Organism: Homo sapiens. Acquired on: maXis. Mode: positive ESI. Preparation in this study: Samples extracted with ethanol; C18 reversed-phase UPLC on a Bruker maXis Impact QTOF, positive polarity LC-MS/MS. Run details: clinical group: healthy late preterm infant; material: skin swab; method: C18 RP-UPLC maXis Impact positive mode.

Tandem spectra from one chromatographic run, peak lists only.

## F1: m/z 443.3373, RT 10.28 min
- ++++, >50%: 443.3371
- ++, 5-20%: 441.3212
- +, <5%: 351.8341

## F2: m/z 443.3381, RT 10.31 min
- ++++, >50%: 443.3372
- ++, 5-20%: 441.3228

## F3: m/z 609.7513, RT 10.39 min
- ++++, >50%: 609.7507
- +, <5%: 117.0929 174.0686 175.0746 203.0938 233.1167 251.0635 261.1353 262.1365 292.1656 305.0884 331.2138 365.1460 389.2545 409.2623 438.2926 447.3005 467.3134 481.2321 496.3363 505.3417 525.8453 554.3758 563.3778

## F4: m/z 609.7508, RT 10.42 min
- ++++, >50%: 609.7498
- +, <5%: 99.0826 115.0730 117.0906 155.0809 174.0707 175.0694 175.1335 186.1242 203.0943 204.0945 232.1117 233.1147 261.1353 307.1038 313.1924 365.1505 371.2375 380.2506 389.2546 409.2658 438.2900 447.2976 467.3138 467.8059 505.3364 563.3769 564.3893

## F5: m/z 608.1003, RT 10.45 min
- ++++, >50%: 117.0918 155.0791 174.0733 203.0959 389.2554 563.3754
- +++, 20-50%: 157.1035 232.1145 233.1122 249.0683 261.1369 290.1561 328.1674 365.1559 371.2362 409.2819 447.2946 467.3126 481.2397 505.3366 506.3409 525.3574 605.4153

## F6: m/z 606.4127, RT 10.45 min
- ++++, >50%: 174.0706 261.1340 389.2529 409.2678 447.2981
- +++, 20-50%: 87.0462 117.0940 155.0796 157.1055 175.0722 175.1354 193.7730 203.0931 204.0921 232.1157 233.1082 249.0630 273.1904 331.2137 351.2239 380.7573 409.7697 410.2747 429.2845 438.2855 438.7936 467.3102 467.8117 468.3141 496.3297 496.8321 505.3347 563.3844 603.4002
- ++, 5-20%: 313.1996 597.3279

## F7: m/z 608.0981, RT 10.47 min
- ++++, >50%: 174.0717 203.0958 232.1131 290.1534 389.2535 409.2661 467.3060
- +++, 20-50%: 99.0817 117.0924 155.0804 175.0698 175.1337 249.0615 251.0612 261.1134 261.1341 262.1319 331.2162 380.2506 438.2838 447.2968 505.3396 563.3810

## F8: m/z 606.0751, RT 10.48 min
- ++++, >50%: 117.0932 174.0728 203.0928 232.1130 261.1340 371.2440 380.2459 380.7501 389.2541 409.2734 409.7744 410.2726 438.2876 438.7920 447.2940 448.2974 496.3312 563.3826
- +++, 20-50%: 155.0802 161.0776 175.0683 175.1319 204.0884 249.0620 262.1352 313.1995 351.2317 437.7790 439.2951 467.3105 467.8136 505.3453 506.3402 525.3539 525.8541 526.3662

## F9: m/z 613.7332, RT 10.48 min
- ++++, >50%: 610.4205
- +++, 20-50%: 610.0854 610.7530
- ++, 5-20%: 174.0711 249.0608 447.2945 505.3400 563.3754 609.7480 611.0892 611.4121

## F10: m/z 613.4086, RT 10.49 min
- ++++, >50%: 610.0855
- +++, 20-50%: 609.7501 610.4214
- ++, 5-20%: 610.7582 611.0846

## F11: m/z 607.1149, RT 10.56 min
- ++++, >50%: 115.0781 117.0917 175.1330
- +++, 20-50%: 59.0538 87.0434 233.1724 389.2565 605.4263

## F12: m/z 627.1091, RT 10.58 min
- ++++, >50%: 624.0372
- ++, 5-20%: 203.0948 232.1126 389.2547 447.3030 467.3123 525.8570 542.0095 560.0229 623.0348 625.0383
- +, <5%: 157.1048 174.0715 313.2043 438.2864 438.8021 563.3784 621.4261 623.3752 624.4006

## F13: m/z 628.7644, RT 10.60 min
- ++++, >50%: 628.7629
- +, <5%: 99.0826 115.0759 117.0912 156.0785 157.1021 174.0748 203.0949 232.1135 234.1112 249.0565 261.1419 262.1339 286.8884 331.2065 351.2227 357.1983 371.2462 380.2458 380.7396 389.2562 409.2705 438.2899 447.2872 467.3117 467.8097 505.3389 563.3759 621.4213

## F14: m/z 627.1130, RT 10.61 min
- ++++, >50%: 624.0414
- ++, 5-20%: 117.0930 157.1050 174.0703 175.1359 203.0945 232.1122 261.1321 389.2570 438.2849 447.2943 467.3156 496.3171 505.3372 513.2665 542.0230 563.3755 621.4267 623.0339 624.3881 625.0399 625.3860
- +, <5%: 155.0784 233.1777 249.0608 313.2051 409.2615 560.0270

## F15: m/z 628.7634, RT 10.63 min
- ++++, >50%: 628.7623
- +, <5%: 87.0445 115.0757 155.0799 174.0729 175.0715 175.1332 186.1252 203.0930 232.1128 233.1113 249.0659 261.1342 290.1559 380.2453 389.2458 409.2714 429.2832 438.2928 438.7899 447.2968 467.3117 496.3356 505.3349 525.3593 563.3792 597.3151 621.4210

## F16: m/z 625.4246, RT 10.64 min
- ++++, >50%: 622.0327
- +++, 20-50%: 623.0359
- ++, 5-20%: 540.0090
- +, <5%: 477.9926 558.0203

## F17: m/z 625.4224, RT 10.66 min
- ++++, >50%: 622.0328
- +++, 20-50%: 623.0355
- ++, 5-20%: 540.0098
- +, <5%: 477.9918

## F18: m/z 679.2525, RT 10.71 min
- ++++, >50%: 365.1379
- +++, 20-50%: 337.1077 366.1393
- ++, 5-20%: 288.8824 338.1111 677.4153

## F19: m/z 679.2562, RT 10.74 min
- ++++, >50%: 365.1384
- +++, 20-50%: 337.1074
- ++, 5-20%: 288.8843 338.1138 366.1383 367.1395 677.4070

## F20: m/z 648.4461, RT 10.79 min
- ++++, >50%: 648.4447
- +++, 20-50%: 337.1083
- ++, 5-20%: 338.1134
- +, <5%: 203.0957 232.1150 351.2328 380.2465 389.2576 409.2651 437.2876 438.2899 447.2936 467.3150 496.3303 503.3298 505.3338 525.3461 554.3817 563.3863 583.3961 621.4104

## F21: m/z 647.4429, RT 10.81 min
- ++++, >50%: 337.1065 647.4384
- ++, 5-20%: 115.0761 117.0927 155.0787 157.1145 174.0719 175.1340 186.1268 204.0910 232.1057 233.1149 233.1762 251.0594 331.2157 338.1097 351.2252 380.2566 389.2504 409.2675 409.7709 438.2880 438.7995 447.2965 467.3176 496.3298 505.3364 611.4136 621.4307 632.4255

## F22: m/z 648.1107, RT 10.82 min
- ++++, >50%: 648.1099
- ++, 5-20%: 337.1070
- +, <5%: 117.0898 157.1032 174.0711 232.1140 331.2076 338.1080 342.2183 371.2444 380.2458 387.2396 389.2526 409.7688 438.2964 445.2817 447.2997 448.2955 467.3084 487.3214 496.3332 503.3207 505.3394 525.3554 525.8588 554.3770 563.3817 621.4247 622.4291 632.9315

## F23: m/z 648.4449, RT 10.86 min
- ++++, >50%: 648.4443
- ++, 5-20%: 337.1065
- +, <5%: 117.0918 174.0723 175.1335 186.1268 273.1855 313.1972 331.2140 338.1101 351.2249 371.2424 380.2515 380.7501 389.2530 409.2679 409.7684 438.2917 438.7904 447.2999 448.3016 467.3119 467.8091 495.3279 496.3340 505.3407 525.3574 554.3762 563.3743 621.4223

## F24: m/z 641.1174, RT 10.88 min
- ++++, >50%: 380.2471 389.2541 409.2684 438.2894 447.2958 467.3106 496.3317
- +++, 20-50%: 117.0919 175.1328 186.1254 313.1985 331.2124 351.2271 371.2439 380.7489 409.7727 438.7903 467.8112 496.8351 505.3400 525.3540 563.3781
- ++, 5-20%: 99.0816 157.1060 233.1760 322.2083 379.2429 390.2582 429.2862 445.2785 448.3038 487.3292 506.3432 554.3708 554.8722 621.4229

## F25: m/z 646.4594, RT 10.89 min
- ++++, >50%: 337.1074 389.2563 447.2924 563.3754 621.4252
- +++, 20-50%: 117.0917 174.0695 175.1326 203.0932 261.1357 313.2022 351.2302 380.2469 380.7510 409.2640 409.7697 429.2890 438.2912 467.3107 467.8126 496.3272 496.8352 505.3313 506.3509 525.3535 583.3962 622.4316
- ++, 5-20%: 232.1125 262.1344 331.2083

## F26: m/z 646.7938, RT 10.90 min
- ++++, >50%: 337.1046 447.2939 467.3090 621.4211
- +++, 20-50%: 117.0903 157.1211 174.0725 175.1343 186.1244 203.0963 249.0599 313.2056 331.2066 371.2404 380.2501 389.2491 409.2712 409.7726 438.2937 496.3330 496.8357 505.3374 525.3552 554.3761 563.3878
- ++, 5-20%: 232.1122 351.2245 622.4267

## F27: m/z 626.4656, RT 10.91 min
- ++++, >50%: 623.0349
- +++, 20-50%: 624.0394
- ++, 5-20%: 117.0911 541.0120
- +, <5%: 559.0266

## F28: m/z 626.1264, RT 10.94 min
- ++++, >50%: 623.0364
- ++, 5-20%: 541.0110 622.0327 624.0377
- +, <5%: 117.0917

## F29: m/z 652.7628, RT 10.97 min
- ++++, >50%: 337.1058 649.1124
- +++, 20-50%: 338.1106 649.4508 649.7852
- ++, 5-20%: 505.3324 563.3831 621.4234 648.7793 650.1302
- +, <5%: 209.0316 389.2506

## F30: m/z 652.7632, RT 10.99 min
- ++++, >50%: 337.1075
- +++, 20-50%: 649.1105 649.4473
- ++, 5-20%: 174.0726 338.1071 563.3817 649.7740 650.1180
- +, <5%: 249.0670 339.1123 447.3005 652.7614

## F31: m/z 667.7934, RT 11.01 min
- ++++, >50%: 667.7917
- ++, 5-20%: 409.2656 505.3380 621.4285 666.2108
- +, <5%: 203.0943 331.2109 337.1003 408.2601 438.2932

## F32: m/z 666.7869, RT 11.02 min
- ++++, >50%: 666.7847
- ++, 5-20%: 117.0896 325.2046 409.2733 409.7717 467.3083 525.8589 561.3553 563.3771 663.4285 663.4775

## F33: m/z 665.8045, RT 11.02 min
- ++++, >50%: 663.4700
- +++, 20-50%: 117.0898 174.0769 215.1454 365.1388 380.2409 409.2681 409.7662 438.2991 447.2986 467.8181 496.3293 505.3344 563.3754 621.4312

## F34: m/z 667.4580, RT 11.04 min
- ++++, >50%: 667.4567
- ++, 5-20%: 467.3144
- +, <5%: 115.0776 175.0684 186.1277 244.1641 251.0600 261.1354 351.2264 365.1380 380.2552 389.2556 409.2692 429.2896 438.2919 445.2822 447.2939 563.3699 583.9029 621.4207

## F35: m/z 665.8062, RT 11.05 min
- ++++, >50%: 351.7322 389.2545 438.2930 438.7956 447.3015 467.3140 505.3329 554.3744 563.3808 621.4166 663.4677
- +++, 20-50%: 115.0759 175.1338 233.1131 233.1740 273.1903 351.2243 371.2403 380.2575 380.7469 409.2705 409.7844 525.8431 561.3776 583.4003 662.4323

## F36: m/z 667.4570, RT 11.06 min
- ++++, >50%: 667.4570
- +, <5%: 115.0756 117.0902 157.1042 215.1426 232.1126 313.1995 331.2175 342.2191 351.7266 365.1447 380.2448 389.2523 409.2686 409.7711 438.2893 438.7936 445.2813 447.2911 467.3127 467.8077 495.3231 496.3326 496.8404 505.3418 525.3565 526.3564 563.3753 621.4196 622.4259 664.4788

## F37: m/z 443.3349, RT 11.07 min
- ++++, >50%: 443.3360
- ++, 5-20%: 315.1060 441.3252

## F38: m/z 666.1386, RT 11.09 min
- ++++, >50%: 313.2010 380.2494 389.2561 409.7721 438.2883 447.2937 467.3136 496.3307 496.8303 563.3847 621.4257
- +++, 20-50%: 99.0829 115.0746 117.0893 155.0797 157.1044 175.1328 186.1224 233.1746 244.1685 331.2097 351.2241 365.1400 371.2417 408.2528 409.2699 445.2776 467.8090 505.3321 506.3412 525.3549 663.4584

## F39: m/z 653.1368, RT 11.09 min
- ++++, >50%: 337.1047
- +++, 20-50%: 338.1117
- ++, 5-20%: 108.0855 115.0749 117.0916 137.1059 157.1225 166.1277 175.1322 186.1225 233.1738 389.2483 505.3415 563.3788 621.4414
- +, <5%: 87.0449 447.2929 487.3324 564.3875

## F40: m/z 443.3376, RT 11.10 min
- ++++, >50%: 443.3369
- ++, 5-20%: 179.0691 441.3184
